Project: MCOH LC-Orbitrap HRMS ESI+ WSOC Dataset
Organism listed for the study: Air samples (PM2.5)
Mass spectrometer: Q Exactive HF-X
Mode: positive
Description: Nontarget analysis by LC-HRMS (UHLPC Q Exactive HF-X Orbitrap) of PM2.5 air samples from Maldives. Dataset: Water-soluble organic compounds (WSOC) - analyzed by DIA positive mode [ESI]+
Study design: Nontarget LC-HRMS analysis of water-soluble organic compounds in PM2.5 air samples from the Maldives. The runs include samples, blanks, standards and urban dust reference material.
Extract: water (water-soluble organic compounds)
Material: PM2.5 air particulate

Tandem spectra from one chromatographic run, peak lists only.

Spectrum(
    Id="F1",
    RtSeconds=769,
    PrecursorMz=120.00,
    peakList=[(91.059,100.00),(79.059,65.53),(67.054,60.40),(55.055,60.06),(58.065,59.77),(65.039,49.10),(59.073,46.83),(60.045,41.26),(81.077,37.40),(105.071,36.21),(95.053,34.96),(118.086,32.74),(100.079,29.74),(53.039,28.08),(50.015,23.51),(51.023,22.38),(93.074,21.83),(105.046,20.97)]
)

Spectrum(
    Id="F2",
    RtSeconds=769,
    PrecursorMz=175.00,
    peakList=[(91.059,100.00),(83.093,71.29),(55.055,55.13),(100.115,38.62),(65.039,34.25),(72.044,26.25),(81.077,22.79),(79.059,20.34),(105.071,20.15),(93.074,19.03),(95.090,18.81),(107.087,17.15),(138.993,17.14),(67.054,16.36),(119.086,15.11),(95.053,15.10),(53.039,13.46),(106.066,12.78)]
)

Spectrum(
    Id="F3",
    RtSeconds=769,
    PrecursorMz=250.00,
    peakList=[(91.059,100.00),(59.061,66.41),(79.059,66.41),(95.090,60.50),(55.055,58.79),(135.044,58.64),(95.053,58.54),(81.077,58.35),(65.039,49.85),(107.087,47.85),(121.101,47.68),(115.054,46.44),(53.039,44.60),(67.054,43.43),(93.074,42.46),(77.041,38.89),(109.101,38.35),(105.071,36.40)]
)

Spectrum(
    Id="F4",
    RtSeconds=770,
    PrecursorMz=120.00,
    peakList=[(91.059,100.00),(58.065,68.90),(55.055,62.89),(79.059,61.38),(67.054,60.21),(65.039,50.15),(59.073,48.32),(118.086,40.50),(81.077,36.79),(105.071,36.72),(60.045,36.47),(95.053,33.72),(100.079,30.49),(53.039,29.79),(93.074,23.60),(62.929,23.06),(105.046,22.60),(51.023,21.73)]
)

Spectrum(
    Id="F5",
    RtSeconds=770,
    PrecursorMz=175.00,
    peakList=[(91.059,100.00),(83.093,78.71),(55.055,54.30),(100.115,37.50),(65.039,35.13),(72.044,28.27),(81.077,24.55),(105.071,21.23),(95.090,20.79),(93.074,19.53),(79.059,19.51),(107.087,18.97),(119.086,16.14),(138.993,16.03),(95.053,15.98),(67.054,15.88),(115.054,14.61),(53.039,13.42)]
)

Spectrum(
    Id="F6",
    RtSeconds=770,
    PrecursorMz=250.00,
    peakList=[(91.059,100.00),(59.061,65.38),(95.090,63.48),(81.077,62.45),(79.059,61.72),(95.053,55.08),(135.044,53.81),(55.055,53.71),(65.039,52.00),(107.087,51.56),(121.101,50.39),(115.054,48.34),(67.054,44.73),(93.074,44.70),(53.039,44.36),(77.041,43.14),(109.101,40.70),(105.071,39.77)]
)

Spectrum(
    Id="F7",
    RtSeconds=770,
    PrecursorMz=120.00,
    peakList=[(91.059,100.00),(58.065,65.19),(55.055,63.18),(67.054,62.11),(79.059,61.52),(59.073,50.93),(65.039,48.51),(81.077,40.70),(118.086,38.31),(60.045,37.40),(105.071,36.16),(95.053,34.35),(53.039,29.13),(100.079,29.13),(93.074,24.71),(51.023,22.62),(50.015,21.26),(105.046,21.12)]
)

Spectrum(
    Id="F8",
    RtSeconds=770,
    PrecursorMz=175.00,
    peakList=[(91.059,100.00),(83.093,85.16),(55.055,60.74),(100.115,42.92),(65.039,36.35),(72.044,31.08),(81.077,25.81),(105.071,24.08),(95.090,21.78),(93.074,20.92),(79.059,20.59),(107.087,20.57),(67.054,19.81),(119.086,18.03),(95.053,17.26),(138.993,15.50),(115.054,14.98),(51.023,13.32)]
)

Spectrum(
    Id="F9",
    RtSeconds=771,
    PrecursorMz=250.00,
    peakList=[(91.059,100.00),(59.061,67.14),(79.059,63.13),(95.090,61.08),(81.077,57.81),(95.053,54.44),(115.054,49.61),(121.101,49.61),(55.055,49.27),(135.044,46.85),(65.039,45.80),(107.087,45.58),(93.074,43.63),(67.054,42.31),(105.071,41.82),(53.039,39.94),(109.101,38.65),(77.041,37.87)]
)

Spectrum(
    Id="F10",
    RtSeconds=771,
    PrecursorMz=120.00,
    peakList=[(91.059,100.00),(58.065,73.73),(79.059,63.96),(55.055,63.62),(67.054,61.43),(59.073,50.49),(65.039,50.15),(60.045,41.65),(81.077,40.99),(118.086,38.55),(95.053,38.35),(105.071,36.72),(100.079,33.18),(53.039,31.01),(93.074,24.12),(105.046,22.61),(69.070,21.90),(50.015,20.69)]
)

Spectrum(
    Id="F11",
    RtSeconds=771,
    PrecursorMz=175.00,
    peakList=[(83.093,100.00),(91.059,98.34),(55.055,68.80),(100.115,50.29),(65.039,37.87),(72.044,32.15),(81.077,27.00),(105.071,24.32),(93.074,22.47),(138.993,22.02),(95.090,21.75),(79.059,20.39),(67.054,19.17),(62.929,18.24),(107.087,17.75),(119.086,17.53),(95.053,17.32),(53.039,15.56)]
)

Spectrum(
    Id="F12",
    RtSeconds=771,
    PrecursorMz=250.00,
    peakList=[(91.059,100.00),(79.059,65.14),(59.061,64.94),(95.090,60.35),(81.077,57.96),(95.053,53.91),(107.087,51.71),(115.054,51.42),(55.055,48.71),(65.039,47.88),(157.049,44.34),(53.039,41.70),(121.101,40.31),(93.074,39.89),(67.054,39.31),(105.071,38.11),(69.070,37.45),(109.101,37.26)]
)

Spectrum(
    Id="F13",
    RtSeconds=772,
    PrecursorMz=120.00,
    peakList=[(91.059,100.00),(58.065,72.75),(79.059,67.04),(55.055,64.11),(67.054,64.01),(59.073,52.88),(65.039,48.63),(60.045,43.97),(81.077,41.06),(118.086,39.58),(105.071,39.06),(95.053,37.38),(53.039,32.59),(100.079,28.32),(93.074,24.52),(105.046,23.62),(51.023,23.36),(50.015,22.31)]
)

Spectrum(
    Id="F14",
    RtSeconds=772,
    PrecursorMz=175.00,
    peakList=[(91.059,100.00),(83.093,92.87),(55.055,78.56),(100.115,45.39),(65.039,45.17),(72.044,32.84),(81.077,30.18),(79.059,27.59),(95.090,27.42),(105.071,26.54),(93.074,24.67),(107.087,22.55),(95.053,21.80),(67.054,21.78),(119.086,20.97),(62.929,20.17),(53.039,19.19),(115.054,18.21)]
)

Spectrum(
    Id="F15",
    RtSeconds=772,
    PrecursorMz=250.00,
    peakList=[(91.059,100.00),(157.050,90.23),(59.061,59.57),(79.059,57.71),(95.090,56.45),(81.077,55.62),(115.054,51.46),(95.053,48.97),(107.087,47.53),(65.039,47.29),(55.055,45.63),(67.054,42.11),(93.074,42.09),(121.101,41.85),(105.071,39.43),(109.101,38.28),(119.086,36.35),(69.070,36.21)]
)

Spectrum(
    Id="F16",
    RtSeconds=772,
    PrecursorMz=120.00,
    peakList=[(91.059,100.00),(58.065,74.37),(67.054,70.61),(55.055,70.56),(79.059,70.46),(59.073,54.59),(65.039,53.81),(118.086,46.80),(60.045,46.44),(81.077,40.67),(105.071,40.36),(95.053,37.50),(100.079,33.96),(53.039,32.79),(51.023,25.12),(105.046,24.23),(93.074,23.29),(50.015,21.64)]
)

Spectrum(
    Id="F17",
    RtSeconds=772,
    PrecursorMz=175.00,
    peakList=[(83.093,100.00),(91.059,92.92),(55.055,76.61),(100.115,49.29),(65.039,42.82),(72.044,36.87),(81.077,33.15),(105.071,31.88),(93.074,28.20),(79.059,26.86),(95.090,25.66),(67.054,25.46),(119.086,24.80),(107.087,23.79),(68.997,22.79),(95.053,21.23),(115.054,19.53),(69.070,17.75)]
)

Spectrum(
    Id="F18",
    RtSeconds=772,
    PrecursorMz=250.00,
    peakList=[(157.050,100.00),(91.059,72.80),(59.061,48.34),(95.090,44.85),(79.059,43.12),(81.077,41.31),(95.053,38.84),(115.054,36.04),(107.087,35.28),(65.039,33.59),(68.997,32.93),(67.054,32.91),(55.055,32.67),(105.071,31.25),(93.074,30.93),(121.101,30.35),(109.101,28.66),(135.044,28.44)]
)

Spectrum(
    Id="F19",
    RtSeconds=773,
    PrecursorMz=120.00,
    peakList=[(91.059,100.00),(79.059,70.41),(58.065,70.17),(55.055,69.09),(67.054,65.38),(59.073,57.91),(65.039,49.39),(60.045,44.92),(118.086,44.78),(81.077,43.36),(95.053,39.26),(105.071,38.09),(100.079,37.52),(53.039,35.64),(51.023,25.56),(93.074,24.16),(68.997,23.88),(105.046,23.32)]
)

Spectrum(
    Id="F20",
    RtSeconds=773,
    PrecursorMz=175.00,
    peakList=[(83.093,100.00),(91.059,76.37),(55.055,69.92),(100.115,53.71),(65.039,39.01),(72.044,31.84),(81.077,31.45),(105.071,29.54),(79.059,25.63),(68.997,25.07),(93.074,24.95),(95.090,24.67),(119.086,23.91),(107.087,22.83),(67.054,22.73),(138.993,21.33),(95.053,20.63),(62.929,18.24)]
)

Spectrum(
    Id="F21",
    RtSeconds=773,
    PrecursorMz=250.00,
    peakList=[(157.050,100.00),(91.059,63.23),(59.061,43.07),(79.059,39.06),(95.090,38.62),(81.077,37.40),(68.997,33.91),(95.053,32.89),(107.087,32.03),(65.039,29.15),(115.054,29.13),(67.054,28.42),(55.055,28.39),(93.074,27.32),(105.071,26.39),(121.101,25.15),(109.101,25.10),(135.044,24.13)]
)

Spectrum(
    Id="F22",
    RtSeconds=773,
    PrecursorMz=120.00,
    peakList=[(91.059,100.00),(58.065,78.91),(55.055,69.68),(79.059,67.48),(67.054,65.58),(59.073,60.01),(65.039,48.46),(118.086,44.09),(81.077,42.99),(60.045,42.19),(105.071,37.70),(100.079,36.38),(95.053,35.42),(53.039,33.35),(62.929,27.91),(68.997,25.98),(51.023,25.81),(105.046,24.19)]
)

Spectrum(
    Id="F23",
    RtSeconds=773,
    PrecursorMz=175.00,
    peakList=[(83.093,100.00),(55.055,71.09),(91.059,70.46),(100.115,46.41),(65.039,35.99),(72.044,31.88),(81.077,31.52),(105.071,29.49),(95.090,26.12),(62.929,25.59),(93.074,24.39),(79.059,23.85),(68.997,23.12),(119.086,22.18),(67.054,21.56),(95.053,21.20),(107.087,20.50),(138.993,18.84)]
)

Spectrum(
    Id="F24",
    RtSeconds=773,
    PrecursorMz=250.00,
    peakList=[(157.050,100.00),(91.059,70.12),(59.061,48.44),(95.090,40.19),(81.077,40.14),(79.059,40.04),(107.087,36.65),(68.997,36.21),(95.053,35.62),(65.039,34.74),(115.054,33.33),(67.054,31.13),(55.055,31.01),(93.074,28.81),(105.071,28.71),(121.101,28.42),(135.044,27.86),(53.039,27.00)]
)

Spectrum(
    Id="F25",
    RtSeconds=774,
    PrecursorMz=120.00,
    peakList=[(91.059,100.00),(58.065,73.63),(79.059,71.48),(67.054,63.48),(55.055,63.09),(59.073,51.03),(81.077,46.04),(118.086,45.04),(65.039,43.77),(60.045,41.67),(95.053,40.19),(105.071,37.23),(100.079,33.23),(53.039,30.59),(93.074,25.17),(62.929,23.65),(51.023,23.36),(105.046,23.02)]
)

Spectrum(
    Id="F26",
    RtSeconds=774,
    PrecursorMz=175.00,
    peakList=[(83.093,100.00),(55.055,71.97),(91.059,60.25),(100.115,51.56),(138.993,35.79),(65.039,32.47),(81.077,30.93),(72.044,29.27),(105.071,26.44),(95.090,24.60),(79.059,22.51),(62.929,22.27),(93.074,21.75),(67.054,21.45),(119.086,20.39),(107.087,19.27),(68.997,18.75),(140.991,17.72)]
)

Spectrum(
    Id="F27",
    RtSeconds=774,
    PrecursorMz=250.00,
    peakList=[(157.050,100.00),(91.059,84.47),(59.061,60.25),(79.059,48.17),(95.090,48.07),(81.077,47.95),(95.053,46.39),(115.054,40.48),(107.087,39.99),(68.997,39.16),(65.039,38.67),(67.054,36.23),(55.055,34.25),(93.074,33.11),(121.101,32.47),(135.044,31.64),(105.071,31.57),(53.039,29.88)]
)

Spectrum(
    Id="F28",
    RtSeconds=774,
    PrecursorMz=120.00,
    peakList=[(91.059,100.00),(55.055,79.44),(58.065,78.71),(79.059,75.20),(67.054,69.97),(59.073,57.32),(65.039,49.00),(60.045,48.36),(118.086,46.92),(81.077,46.04),(100.079,43.04),(105.071,41.85),(95.053,41.26),(53.039,32.23),(93.074,27.17),(105.046,26.32),(51.023,25.05),(62.929,22.34)]
)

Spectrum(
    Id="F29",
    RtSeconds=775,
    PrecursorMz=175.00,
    peakList=[(83.093,100.00),(55.055,70.21),(91.059,54.93),(100.115,50.00),(81.077,34.84),(65.039,32.01),(72.044,28.42),(95.090,28.22),(105.071,27.59),(79.059,25.12),(138.993,23.57),(93.074,22.94),(119.086,22.79),(107.087,21.55),(67.054,21.13),(95.053,19.08),(69.070,16.35),(115.054,16.06)]
)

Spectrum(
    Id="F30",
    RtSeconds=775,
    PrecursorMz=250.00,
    peakList=[(91.059,100.00),(157.049,93.46),(59.061,66.31),(79.059,59.08),(95.090,57.57),(81.077,54.54),(65.039,51.27),(95.053,50.15),(107.087,47.78),(67.054,46.95),(115.054,46.34),(55.055,43.21),(93.074,40.60),(53.039,39.31),(105.071,38.23),(121.101,36.87),(119.086,36.74),(109.101,36.43)]
)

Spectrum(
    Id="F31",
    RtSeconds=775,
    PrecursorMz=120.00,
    peakList=[(91.059,100.00),(55.055,78.03),(58.065,77.98),(79.059,76.12),(67.054,69.19),(59.073,59.38),(81.077,52.44),(65.039,49.76),(60.045,48.05),(105.071,46.22),(118.086,44.78),(95.053,41.38),(100.079,39.89),(53.039,34.35),(105.046,27.93),(93.074,26.27),(51.023,26.20),(69.034,23.63)]
)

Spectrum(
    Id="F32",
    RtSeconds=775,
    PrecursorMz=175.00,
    peakList=[(83.093,100.00),(55.055,70.46),(91.059,54.05),(100.115,48.14),(81.077,41.46),(95.090,34.81),(65.039,33.96),(72.044,33.06),(105.071,28.42),(67.054,25.68),(93.074,25.51),(107.087,25.32),(79.059,25.02),(119.086,23.13),(95.053,22.14),(115.054,17.54),(69.070,17.53),(53.039,16.02)]
)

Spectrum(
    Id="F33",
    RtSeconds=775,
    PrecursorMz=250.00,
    peakList=[(91.059,100.00),(59.061,77.78),(157.049,77.00),(79.059,57.57),(95.090,55.13),(81.077,54.44),(65.039,50.88),(95.053,50.88),(115.054,49.10),(107.087,47.19),(67.054,44.12),(105.071,40.55),(93.074,40.31),(55.055,40.09),(109.101,38.45),(71.049,38.11),(119.086,36.74),(53.039,35.86)]
)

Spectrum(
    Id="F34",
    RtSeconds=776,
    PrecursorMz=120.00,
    peakList=[(91.059,100.00),(58.065,73.97),(79.059,68.99),(55.055,66.46),(67.054,64.89),(59.073,52.49),(81.077,47.83),(60.045,47.41),(105.071,47.17),(65.039,44.26),(118.086,42.63),(95.053,37.08),(100.079,34.62),(53.039,31.64),(51.023,24.24),(105.046,24.24),(93.074,23.32),(50.015,20.79)]
)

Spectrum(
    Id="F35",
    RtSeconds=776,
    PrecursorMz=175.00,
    peakList=[(83.093,100.00),(55.055,66.99),(91.059,49.24),(100.115,46.63),(81.077,36.33),(95.090,31.96),(65.039,27.34),(72.044,26.56),(105.071,25.81),(138.993,23.73),(67.054,23.71),(79.059,22.79),(119.086,22.06),(93.074,21.42),(107.087,19.82),(62.929,18.43),(95.053,17.22),(53.039,16.06)]
)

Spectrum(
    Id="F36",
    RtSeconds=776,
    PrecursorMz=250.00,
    peakList=[(91.059,100.00),(59.061,81.88),(79.059,61.33),(81.077,58.54),(95.090,58.15),(157.050,55.37),(95.053,51.51),(115.054,50.29),(65.039,50.10),(67.054,46.97),(107.087,44.90),(93.074,42.65),(55.055,41.85),(105.071,40.97),(109.101,40.70),(53.039,39.09),(121.101,38.31),(119.086,37.16)]
)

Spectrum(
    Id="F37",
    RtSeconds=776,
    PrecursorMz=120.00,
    peakList=[(91.059,100.00),(58.065,77.20),(55.055,74.56),(79.059,70.31),(67.054,69.48),(59.073,53.37),(65.039,47.51),(81.077,47.36),(105.071,46.02),(118.086,45.65),(60.045,41.70),(95.053,35.28),(100.079,33.98),(53.039,31.74),(93.074,27.08),(62.929,25.78),(51.023,24.94),(105.046,22.71)]
)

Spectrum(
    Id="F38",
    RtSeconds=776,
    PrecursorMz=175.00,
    peakList=[(83.093,100.00),(55.055,75.10),(91.059,55.52),(100.116,44.36),(81.077,41.94),(95.090,36.38),(72.044,32.10),(105.071,31.18),(65.039,28.64),(93.074,27.78),(67.054,27.05),(79.059,26.03),(107.087,26.03),(119.086,24.88),(95.053,20.83),(165.048,20.19),(133.101,20.07),(69.070,19.96)]
)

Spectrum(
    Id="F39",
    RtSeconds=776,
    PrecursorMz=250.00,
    peakList=[(91.059,100.00),(59.061,73.10),(81.077,54.69),(79.059,53.17),(95.090,52.44),(95.053,50.63),(115.054,48.68),(65.039,45.78),(107.087,44.02),(157.050,41.24),(93.074,40.01),(105.071,38.87),(109.101,38.77),(55.055,38.53),(67.054,38.45),(121.101,36.47),(53.039,34.86),(119.086,34.57)]
)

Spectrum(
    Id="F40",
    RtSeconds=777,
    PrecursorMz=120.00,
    peakList=[(91.059,100.00),(79.059,68.85),(58.065,67.38),(55.055,64.99),(67.054,62.79),(105.071,53.37),(59.073,51.37),(65.039,41.80),(118.086,41.63),(81.077,41.36),(60.045,39.06),(95.053,36.91),(53.039,31.96),(100.079,28.96),(93.074,27.54),(51.023,24.11),(105.046,21.79),(107.074,20.86)]
)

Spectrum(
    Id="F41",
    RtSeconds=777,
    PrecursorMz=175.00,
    peakList=[(83.093,100.00),(55.055,72.66),(91.059,45.36),(100.115,45.09),(81.077,36.50),(95.090,32.06),(72.044,27.81),(105.071,26.61),(65.039,26.51),(107.087,24.28),(67.054,23.13),(93.074,22.67),(79.059,21.70),(119.086,21.62),(133.101,20.36),(95.053,19.14),(69.070,16.98),(165.048,16.50)]
)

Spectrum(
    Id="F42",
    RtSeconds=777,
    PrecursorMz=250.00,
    peakList=[(91.059,100.00),(59.061,78.61),(79.059,58.69),(81.077,56.40),(95.090,53.81),(95.053,53.12),(115.054,50.05),(65.039,47.61),(107.087,44.92),(67.054,43.99),(93.074,42.02),(55.055,41.87),(105.071,41.46),(109.101,38.96),(53.039,38.11),(119.086,37.96),(121.101,37.08),(69.070,36.91)]
)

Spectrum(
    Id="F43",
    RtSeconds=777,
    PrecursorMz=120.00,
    peakList=[(91.059,100.00),(58.065,72.71),(55.055,69.14),(79.059,66.75),(67.054,63.87),(59.073,59.86),(105.071,59.81),(65.039,48.29),(118.086,45.34),(81.077,43.14),(60.045,36.18),(95.053,34.84),(53.039,32.03),(93.074,29.54),(100.079,29.39),(62.929,26.07),(51.023,23.73),(105.046,22.71)]
)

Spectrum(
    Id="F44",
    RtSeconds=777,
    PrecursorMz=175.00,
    peakList=[(83.093,100.00),(55.055,77.00),(91.059,44.34),(100.115,43.31),(81.077,36.04),(95.090,32.47),(72.044,30.40),(65.039,29.15),(105.071,27.22),(79.059,24.84),(67.054,23.82),(107.087,23.80),(119.086,23.66),(93.074,23.54),(133.101,21.57),(95.053,21.30),(53.039,18.75),(69.070,16.99)]
)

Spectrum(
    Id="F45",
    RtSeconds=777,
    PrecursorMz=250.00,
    peakList=[(91.059,100.00),(59.061,68.26),(79.059,54.88),(81.077,53.91),(95.053,52.15),(95.090,51.03),(65.039,50.68),(115.054,46.70),(107.087,43.48),(67.054,42.41),(53.039,40.80),(55.055,39.99),(109.101,37.57),(69.070,37.11),(93.074,36.72),(105.071,36.25),(121.101,36.18),(119.086,35.91)]
)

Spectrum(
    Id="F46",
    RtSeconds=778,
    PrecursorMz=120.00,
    peakList=[(91.059,100.00),(58.065,70.75),(79.059,65.62),(55.055,63.53),(67.054,61.96),(105.071,54.59),(59.073,53.91),(81.077,43.65),(65.039,43.26),(118.086,39.28),(60.045,37.89),(95.053,36.04),(53.039,30.08),(100.079,28.37),(51.023,24.06),(93.074,23.18),(105.046,22.69),(50.015,21.53)]
)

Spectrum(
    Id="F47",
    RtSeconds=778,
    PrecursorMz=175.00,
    peakList=[(83.093,100.00),(55.055,76.37),(91.059,47.41),(100.115,45.80),(81.077,34.33),(72.044,30.69),(95.090,29.27),(65.039,27.91),(105.071,27.64),(93.074,23.95),(107.087,23.65),(79.059,23.27),(133.101,22.56),(119.086,22.38),(67.054,21.57),(138.993,20.76),(95.053,20.46),(69.070,17.52)]
)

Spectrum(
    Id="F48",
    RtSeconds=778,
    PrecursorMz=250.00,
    peakList=[(91.059,100.00),(59.061,65.77),(79.059,58.89),(81.077,57.91),(95.053,54.64),(95.090,52.05),(107.087,47.58),(115.054,46.95),(67.054,45.73),(65.039,42.24),(109.101,42.19),(55.055,41.87),(93.074,41.63),(121.101,39.72),(105.071,39.60),(53.039,38.94),(69.070,38.35),(133.101,37.77)]
)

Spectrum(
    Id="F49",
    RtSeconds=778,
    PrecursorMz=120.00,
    peakList=[(91.059,100.00),(55.055,69.14),(58.065,68.75),(79.059,68.65),(67.054,63.04),(59.073,52.25),(105.071,51.42),(65.039,48.83),(81.077,45.26),(60.045,44.29),(118.086,40.65),(95.053,35.62),(53.039,31.84),(100.079,30.40),(51.023,28.44),(93.074,25.76),(105.046,23.11),(50.015,22.09)]
)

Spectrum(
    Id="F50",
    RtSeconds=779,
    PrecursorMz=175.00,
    peakList=[(83.093,100.00),(55.055,72.41),(91.059,48.27),(100.115,44.51),(81.077,36.79),(105.071,31.05),(95.090,30.79),(72.044,30.05),(65.039,29.39),(107.087,25.71),(133.101,24.94),(93.074,24.44),(79.059,24.38),(119.086,23.83),(67.054,23.51),(95.053,20.58),(115.054,20.06),(105.035,19.10)]
)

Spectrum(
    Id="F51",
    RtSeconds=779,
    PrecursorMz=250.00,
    peakList=[(91.059,100.00),(59.061,58.35),(79.059,52.98),(81.077,50.63),(95.053,49.37),(95.090,45.97),(115.054,45.43),(65.039,44.80),(67.054,41.26),(55.055,40.31),(107.087,40.16),(105.071,36.47),(93.074,35.99),(53.039,34.57),(109.101,33.91),(133.101,33.69),(119.086,32.59),(121.101,31.69)]
)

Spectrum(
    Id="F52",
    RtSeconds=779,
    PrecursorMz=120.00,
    peakList=[(91.059,100.00),(58.065,74.51),(79.059,66.60),(55.055,62.45),(67.054,57.67),(59.073,52.00),(105.071,47.51),(81.077,45.14),(65.039,44.09),(60.045,38.35),(118.086,38.28),(95.053,35.96),(62.929,30.64),(100.079,30.44),(53.039,30.03),(93.074,24.67),(51.023,24.35),(105.046,24.02)]
)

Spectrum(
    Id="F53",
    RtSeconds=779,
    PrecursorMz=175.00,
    peakList=[(83.093,100.00),(55.055,70.02),(100.115,45.65),(91.059,42.53),(81.077,31.84),(65.039,27.49),(105.071,27.44),(72.044,26.81),(95.090,26.68),(138.993,22.73),(93.074,22.35),(119.086,22.11),(79.059,20.96),(67.054,20.83),(95.053,20.43),(115.054,20.03),(107.087,19.56),(62.929,18.86)]
)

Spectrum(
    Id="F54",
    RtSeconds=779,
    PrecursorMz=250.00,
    peakList=[(91.059,100.00),(59.061,55.03),(79.059,52.88),(81.077,48.46),(115.054,47.85),(95.053,47.78),(107.087,46.44),(65.039,45.43),(95.090,44.21),(67.054,41.36),(105.071,38.23),(55.055,36.40),(121.101,35.94),(93.074,35.82),(53.039,35.62),(119.086,34.30),(128.062,34.23),(109.101,33.72)]
)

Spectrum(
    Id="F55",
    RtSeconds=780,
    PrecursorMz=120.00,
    peakList=[(91.059,100.00),(79.059,73.19),(55.055,69.29),(58.065,68.65),(67.054,61.91),(59.073,55.57),(81.077,47.85),(65.039,46.90),(105.071,46.34),(118.086,42.65),(60.045,42.11),(95.053,35.35),(53.039,34.99),(100.079,31.59),(51.023,26.17),(93.074,25.88),(105.046,24.82),(50.015,22.96)]
)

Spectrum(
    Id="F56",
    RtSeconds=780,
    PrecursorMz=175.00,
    peakList=[(83.093,100.00),(55.055,80.47),(91.059,47.39),(100.115,45.00),(65.039,36.69),(81.077,35.23),(72.044,32.98),(95.090,31.05),(105.071,30.22),(51.023,27.20),(107.087,27.17),(79.059,25.39),(115.054,25.10),(95.053,24.66),(67.054,24.35),(119.086,23.82),(53.039,23.11),(62.929,22.96)]
)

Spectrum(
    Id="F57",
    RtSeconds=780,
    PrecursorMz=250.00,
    peakList=[(91.059,100.00),(59.061,62.89),(79.059,57.42),(81.077,54.20),(95.053,52.00),(65.039,51.03),(115.054,50.05),(95.090,48.54),(107.087,46.78),(186.050,45.12),(67.054,44.09),(93.074,42.19),(105.071,41.77),(55.055,41.65),(53.039,38.92),(121.101,38.45),(119.086,35.64),(109.101,35.38)]
)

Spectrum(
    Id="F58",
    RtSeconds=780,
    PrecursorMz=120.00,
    peakList=[(91.059,100.00),(79.059,73.14),(58.065,70.31),(55.055,64.36),(67.054,62.74),(59.073,53.91),(81.077,48.19),(105.071,46.85),(65.039,43.90),(118.086,43.51),(60.045,42.48),(95.053,34.96),(53.039,31.76),(100.079,31.32),(107.074,25.39),(51.023,24.65),(93.074,23.84),(105.046,22.60)]
)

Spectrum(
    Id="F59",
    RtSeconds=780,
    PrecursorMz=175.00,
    peakList=[(83.093,100.00),(55.055,72.85),(100.115,47.58),(91.059,46.78),(125.006,35.30),(81.077,33.03),(65.039,31.05),(105.071,29.37),(51.023,26.81),(95.090,26.64),(72.044,26.46),(95.053,24.68),(93.074,24.17),(119.086,24.05),(115.054,23.44),(79.059,23.40),(107.087,22.79),(67.054,20.81)]
)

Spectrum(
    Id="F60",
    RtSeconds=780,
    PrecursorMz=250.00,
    peakList=[(91.059,100.00),(186.050,78.56),(79.059,54.74),(95.053,54.35),(59.061,54.10),(115.054,53.96),(65.039,53.32),(81.077,50.00),(95.090,47.80),(107.087,42.14),(67.054,40.97),(55.055,40.67),(53.039,39.31),(105.071,38.87),(125.006,37.13),(93.074,36.89),(77.041,36.72),(119.086,36.33)]
)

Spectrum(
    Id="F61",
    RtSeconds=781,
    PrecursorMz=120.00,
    peakList=[(91.059,100.00),(58.065,66.60),(79.059,64.16),(55.055,58.50),(67.054,54.64),(59.073,49.68),(81.077,42.65),(118.086,42.36),(65.039,42.09),(105.071,39.99),(60.045,36.50),(95.053,31.98),(53.039,29.27),(100.079,24.73),(107.074,23.72),(51.023,22.92),(105.046,22.28),(93.074,21.25)]
)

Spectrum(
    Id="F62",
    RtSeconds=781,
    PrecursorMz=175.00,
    peakList=[(83.093,100.00),(55.055,77.05),(125.006,61.38),(91.059,49.22),(100.115,47.19),(51.023,40.55),(65.039,38.18),(81.077,34.74),(105.071,33.23),(115.054,30.86),(72.044,28.93),(95.090,28.86),(95.053,27.95),(79.059,26.29),(93.074,25.66),(119.086,24.99),(67.054,24.79),(107.087,24.54)]
)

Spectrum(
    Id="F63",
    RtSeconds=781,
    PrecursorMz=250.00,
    peakList=[(186.050,100.00),(91.059,83.45),(59.061,48.66),(79.059,48.32),(65.039,47.97),(95.053,46.26),(125.006,45.46),(115.054,44.80),(81.077,40.72),(95.090,39.72),(107.087,38.21),(203.052,35.52),(77.041,35.33),(53.039,34.47),(105.071,34.25),(93.074,34.11),(55.055,33.50),(67.054,33.28)]
)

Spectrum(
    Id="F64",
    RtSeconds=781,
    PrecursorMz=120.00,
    peakList=[(91.059,100.00),(79.059,78.86),(58.065,76.07),(55.055,65.53),(67.054,60.74),(59.073,57.28),(105.071,48.85),(81.077,47.85),(65.039,46.88),(118.086,44.73),(60.045,43.51),(100.079,37.62),(95.053,35.91),(107.074,34.40),(53.039,31.27),(51.023,26.03),(105.046,24.98),(93.074,23.67)]
)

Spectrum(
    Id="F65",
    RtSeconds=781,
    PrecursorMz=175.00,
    peakList=[(83.093,100.00),(125.006,73.39),(55.055,70.21),(100.115,48.78),(91.059,48.49),(51.023,42.68),(65.039,38.21),(81.077,34.18),(95.053,31.01),(115.054,30.79),(105.071,30.22),(95.090,29.25),(72.044,28.83),(107.087,27.56),(93.074,27.29),(53.039,26.49),(119.086,25.34),(77.041,25.17)]
)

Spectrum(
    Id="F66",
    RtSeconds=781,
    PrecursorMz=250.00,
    peakList=[(186.050,100.00),(91.059,75.98),(65.039,43.82),(125.006,43.68),(59.061,43.53),(79.059,40.19),(115.054,38.26),(204.138,38.09),(95.053,37.70),(81.077,36.28),(95.090,35.79),(203.052,33.67),(55.055,31.98),(107.087,31.45),(53.039,30.30),(77.041,29.13),(67.054,28.83),(105.071,28.52)]
)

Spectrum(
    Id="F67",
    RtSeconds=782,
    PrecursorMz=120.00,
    peakList=[(91.059,100.00),(58.065,76.22),(79.059,71.88),(55.055,64.26),(67.054,59.91),(59.073,56.49),(65.039,49.68),(118.086,44.68),(81.077,44.51),(60.045,41.72),(107.074,39.53),(100.079,37.33),(105.071,37.28),(53.039,33.98),(95.053,33.84),(51.023,23.84),(105.046,23.58),(62.929,22.81)]
)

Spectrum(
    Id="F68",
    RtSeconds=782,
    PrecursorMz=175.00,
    peakList=[(83.093,100.00),(125.006,71.58),(55.055,68.95),(100.115,49.27),(91.059,45.65),(65.039,37.84),(51.023,34.64),(81.077,31.32),(105.071,30.27),(95.053,27.17),(115.054,27.00),(72.044,26.93),(95.090,25.34),(78.051,24.44),(107.087,24.18),(119.086,23.95),(93.074,23.50),(79.059,23.27)]
)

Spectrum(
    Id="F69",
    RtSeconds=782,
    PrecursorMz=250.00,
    peakList=[(186.050,100.00),(91.059,78.27),(204.138,51.07),(125.006,48.05),(115.054,44.60),(65.039,43.60),(79.059,43.43),(95.053,42.72),(59.061,37.11),(81.077,36.21),(203.052,35.30),(95.090,35.01),(67.054,32.28),(53.039,32.25),(107.087,32.23),(105.071,31.81),(77.041,31.01),(55.055,30.27)]
)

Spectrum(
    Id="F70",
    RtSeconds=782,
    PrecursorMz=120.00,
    peakList=[(91.059,100.00),(79.059,74.51),(58.065,72.41),(67.054,61.28),(55.055,60.74),(59.073,54.83),(65.039,53.52),(81.077,49.15),(107.074,45.85),(118.086,44.02),(60.045,40.65),(105.071,37.43),(95.053,36.06),(100.079,32.67),(53.039,32.20),(93.074,24.22),(62.929,22.80),(51.023,21.84)]
)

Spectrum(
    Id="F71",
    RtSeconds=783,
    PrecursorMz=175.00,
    peakList=[(83.093,100.00),(55.055,77.49),(125.006,64.89),(91.059,55.71),(100.115,50.24),(65.039,41.55),(51.023,41.09),(81.077,36.57),(105.071,34.77),(72.044,32.18),(119.086,29.83),(115.054,29.59),(95.053,28.98),(95.090,27.93),(107.087,27.49),(93.074,27.27),(79.059,25.93),(53.039,25.73)]
)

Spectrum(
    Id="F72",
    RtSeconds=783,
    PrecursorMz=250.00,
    peakList=[(186.050,100.00),(91.059,93.21),(204.138,69.24),(79.059,50.29),(65.039,49.00),(125.006,46.92),(95.053,45.63),(81.077,45.07),(115.054,43.63),(59.061,41.77),(107.087,41.16),(95.090,40.41),(203.052,38.45),(55.055,37.48),(105.071,37.01),(67.054,35.99),(119.086,35.52),(93.074,34.40)]
)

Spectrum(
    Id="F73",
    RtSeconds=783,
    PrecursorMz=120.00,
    peakList=[(91.059,100.00),(79.059,73.88),(58.065,65.33),(67.054,64.31),(55.055,59.91),(107.074,53.03),(59.073,49.24),(65.039,47.68),(81.077,46.92),(118.086,42.80),(60.045,38.99),(95.053,38.18),(100.079,35.40),(105.071,35.18),(53.039,30.88),(105.046,25.29),(51.023,24.19),(50.015,22.60)]
)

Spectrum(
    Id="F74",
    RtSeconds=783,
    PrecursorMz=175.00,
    peakList=[(83.093,100.00),(55.055,68.36),(125.006,51.37),(100.115,46.39),(91.059,46.29),(81.077,35.64),(65.039,35.21),(105.071,32.03),(51.023,31.81),(72.044,30.91),(93.074,28.37),(115.054,27.44),(119.086,26.00),(95.053,25.61),(107.087,25.59),(79.059,25.49),(95.090,24.68),(67.054,21.89)]
)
